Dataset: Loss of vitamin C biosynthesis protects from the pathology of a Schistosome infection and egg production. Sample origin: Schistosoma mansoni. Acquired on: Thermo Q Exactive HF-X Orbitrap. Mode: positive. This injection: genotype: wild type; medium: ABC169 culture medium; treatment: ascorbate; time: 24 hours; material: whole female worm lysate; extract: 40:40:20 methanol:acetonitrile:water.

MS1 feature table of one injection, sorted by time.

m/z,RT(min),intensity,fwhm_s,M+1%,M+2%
70.066,13.12,6.8e4,37,-,-
156.079,13.13,1.2e5,12,-,-
178.122,13.13,9.2e4,61,-,-
87.092,13.13,4.9e4,16,-,-
166.107,13.13,4.8e4,10,-,-
193.002,13.15,1.1e5,38,-,-
202.180,13.15,8.9e4,32,-,-
297.959,13.15,6.0e4,8,-,-
438.840,13.17,7.0e4,14,-,-
144.927,13.19,3.1e5,41,-,-
212.101,13.19,7.7e4,7,-,-
448.116,13.21,5.9e4,21,-,-
370.981,13.21,5.9e4,23,-,-
109.076,13.23,2.3e5,46,-,-
131.081,13.23,2.1e5,53,-,-
212.101,13.23,1.3e5,27,-,-
118.088,13.23,9.8e4,6,-,-
137.065,13.23,8.2e4,66,-,-
212.038,13.23,7.9e4,47,-,-
138.054,13.23,7.3e4,36,-,-
122.056,13.23,7.0e4,75,-,-
81.070,13.23,6.6e4,39,-,-
403.179,13.23,6.5e4,17,-,-
75.100,13.23,6.4e4,57,-,-
139.050,13.23,3.9e4,9,-,-
404.176,13.25,5.5e4,9,-,-
265.007,13.25,5.3e4,9,-,-
155.081,13.25,4.8e4,15,-,-
80.948,13.27,6.3e4,29,-,-
156.080,13.27,6.2e4,17,-,-
123.080,13.27,5.6e4,25,-,-
334.960,13.29,8.2e4,72,-,-
170.096,13.29,7.4e4,31,-,-
150.112,13.29,6.9e4,21,-,-
175.076,13.29,5.5e4,10,-,-
222.054,13.29,5.5e4,19,-,-
420.317,13.29,5.1e4,53,-,-
88.076,13.31,2.3e6,10,-,-
145.133,13.31,6.4e4,34,-,-
311.944,13.33,9.4e4,19,-,-
777.705,13.33,5.4e4,6,-,-
118.084,13.35,1.1e5,19,-,-
211.107,13.35,6.4e4,27,-,-
331.044,13.35,5.3e4,19,-,-
190.071,13.35,4.8e4,10,-,-
88.076,13.37,2.3e6,8,-,-
155.081,13.37,6.0e4,69,-,-
109.101,13.37,5.6e4,35,-,-
205.048,13.37,5.4e4,15,-,-
166.051,13.37,5.2e4,19,-,-
347.334,13.37,3.3e4,7,-,-
143.081,13.39,6.0e4,29,-,-
314.146,13.40,5.3e4,10,-,-
74.096,13.42,1.5e6,25,-,-
275.207,13.42,6.2e4,19,-,-
167.081,13.42,6.1e4,30,-,-
382.043,13.44,5.6e4,15,-,-
132.076,13.46,6.1e4,17,-,-
155.154,13.46,5.9e4,9,-,-
404.175,13.46,5.3e4,15,-,-
160.097,13.46,5.3e4,14,-,-
145.097,13.46,5.0e4,7,-,-
101.071,13.48,1.1e5,81,-,-
136.087,13.48,7.8e4,42,-,-
121.065,13.48,7.1e4,27,-,-
156.080,13.48,7.1e4,9,-,-
257.149,13.48,6.2e4,47,-,-
87.055,13.48,6.1e4,10,-,-
140.106,13.48,5.7e4,9,-,-
209.153,13.48,5.7e4,29,-,-
236.149,13.48,5.7e4,17,-,-
153.063,13.48,4.4e4,10,-,-
344.227,13.48,4.1e4,9,-,-
202.107,13.50,6.7e4,43,-,-
139.050,13.50,4.8e4,10,-,-
81.045,13.52,9.9e4,58,-,-
214.099,13.52,5.6e4,21,-,-
148.039,13.52,5.3e4,28,-,-
156.079,13.54,9.4e4,15,-,-
182.081,13.54,5.2e4,38,-,-
156.990,13.54,3.8e4,10,-,-
431.084,13.56,1.0e5,20,-,-
127.050,13.56,6.1e4,24,-,-
72.044,13.56,5.9e4,35,-,-
76.076,13.56,4.9e4,16,-,-
171.149,13.58,1.2e6,345,-,-
140.001,13.58,9.5e4,9,-,-
346.981,13.58,9.0e4,28,-,-
393.946,13.58,4.8e4,9,-,-
185.092,13.58,4.6e4,8,-,-
391.910,13.60,7.9e4,69,-,-
340.949,13.60,7.4e4,82,-,-
438.840,13.60,6.7e4,20,-,-
418.892,13.60,6.4e4,12,-,-
159.076,13.60,4.2e4,9,-,-
141.065,13.62,6.2e4,16,-,-
193.133,13.64,7.0e4,24,-,-
145.097,13.64,6.1e4,16,-,-
206.077,13.64,4.7e4,13,-,-
88.076,13.66,2.4e6,34,-,-
124.087,13.66,2.9e5,21,-,-
212.101,13.66,1.3e5,22,-,-
225.415,13.66,7.9e4,27,-,-
365.206,13.66,6.7e4,56,-,-
388.127,13.66,5.1e4,29,-,-
256.983,13.67,8.8e4,35,-,-
239.105,13.67,7.9e4,10,-,-
333.168,13.67,7.9e4,32,-,-
265.007,13.67,5.7e4,20,-,-
211.107,13.69,5.7e4,27,-,-
344.227,13.69,4.9e4,5,-,-
122.084,13.71,7.1e4,19,-,-
228.064,13.71,4.8e4,7,-,-
210.997,13.71,3.7e4,9,-,-
606.366,13.71,3.6e4,14,-,-
123.084,13.73,2.4e5,69,-,-
118.084,13.73,1.2e5,13,-,-
405.198,13.73,1.1e5,15,-,-
204.994,13.73,5.9e4,12,-,-
183.061,13.75,1.0e5,49,-,-
156.080,13.75,8.6e4,13,-,-
269.107,13.75,8.3e4,69,-,-
185.092,13.75,8.0e4,21,-,-
122.107,13.75,6.4e4,30,-,-
164.091,13.75,6.2e4,13,-,-
157.097,13.75,6.1e4,14,-,-
204.086,13.75,6.0e4,39,-,-
161.050,13.75,6.0e4,21,-,-
122.085,13.75,5.1e4,7,-,-
95.043,13.75,3.6e4,21,-,-
128.953,13.77,3.1e5,124,-,-
403.179,13.77,8.4e4,58,-,-
148.060,13.77,7.5e4,102,-,-
428.035,13.77,6.7e4,24,-,-
257.932,13.79,3.3e5,12,-,-
212.089,13.79,1.0e5,15,-,-
262.888,13.79,7.5e4,7,-,-
156.073,13.79,5.9e4,12,-,-
244.190,13.79,5.9e4,6,-,-
209.153,13.79,5.4e4,7,-,-
404.175,13.79,5.1e4,27,-,-
108.044,13.79,4.1e4,15,-,-
454.813,13.81,9.5e4,8,-,-
170.096,13.81,6.1e4,21,-,-
159.076,13.81,6.0e4,5,-,-
151.096,13.81,5.4e4,20,-,-
182.081,13.81,4.2e4,20,-,-
250.037,13.81,3.7e4,14,-,-
358.960,13.81,3.7e4,8,-,-
433.330,13.81,3.6e4,10,-,-
72.044,13.83,7.1e4,45,-,-
105.074,13.83,5.7e4,15,-,-
228.232,13.83,5.2e4,12,-,-
105.070,13.83,5.1e4,10,-,-
83.060,13.85,2.0e6,10,-,-
128.081,13.85,1.2e5,20,-,-
239.138,13.85,5.7e4,24,-,-
205.048,13.85,5.3e4,14,-,-
518.315,13.85,5.2e4,12,-,-
72.081,13.85,4.9e4,9,-,-
572.826,13.85,4.7e4,21,-,-
299.061,13.87,7.3e4,43,-,-
87.055,13.87,6.1e4,39,-,-
206.066,13.87,4.6e4,20,-,-
156.990,13.87,4.5e4,6,-,-
388.253,13.87,3.4e4,10,-,-
113.090,13.89,1.0e5,30,-,-
248.058,13.89,9.5e4,42,-,-
359.027,13.89,8.0e4,72,-,-
199.039,13.89,5.5e4,36,-,-
158.154,13.89,5.4e4,24,-,-
274.993,13.91,8.1e4,72,-,-
448.116,13.91,7.1e4,56,-,-
94.045,13.91,6.3e4,12,-,-
154.044,13.91,6.2e4,10,-,-
100.039,13.91,5.5e4,15,-,-
496.868,13.91,4.7e4,12,-,-
370.981,13.93,4.8e4,16,-,-
445.118,13.94,1.2e6,162,-,-
430.089,13.94,1.1e5,14,-,-
167.048,13.94,8.3e4,75,-,-
245.071,13.94,7.9e4,24,-,-
212.152,13.94,7.6e4,69,-,-
236.149,13.94,6.9e4,25,-,-
138.055,13.94,6.8e4,41,-,-
194.081,13.94,6.3e4,76,-,-
155.154,13.94,5.5e4,39,-,-
263.027,13.94,5.3e4,7,-,-
148.039,13.94,3.7e4,15,-,-
216.011,13.96,6.2e4,14,-,-
322.077,13.98,7.3e4,22,-,-
262.977,13.98,6.5e4,8,-,-
392.873,13.98,3.6e4,9,-,-
190.050,13.98,3.5e4,9,-,-
159.076,13.98,3.3e4,8,-,-
118.083,14.00,8.2e4,13,-,-
391.283,14.00,6.0e4,43,-,-
376.899,14.00,5.1e4,12,-,-
300.470,14.00,4.5e4,50,-,-
145.097,14.02,7.4e4,12,-,-
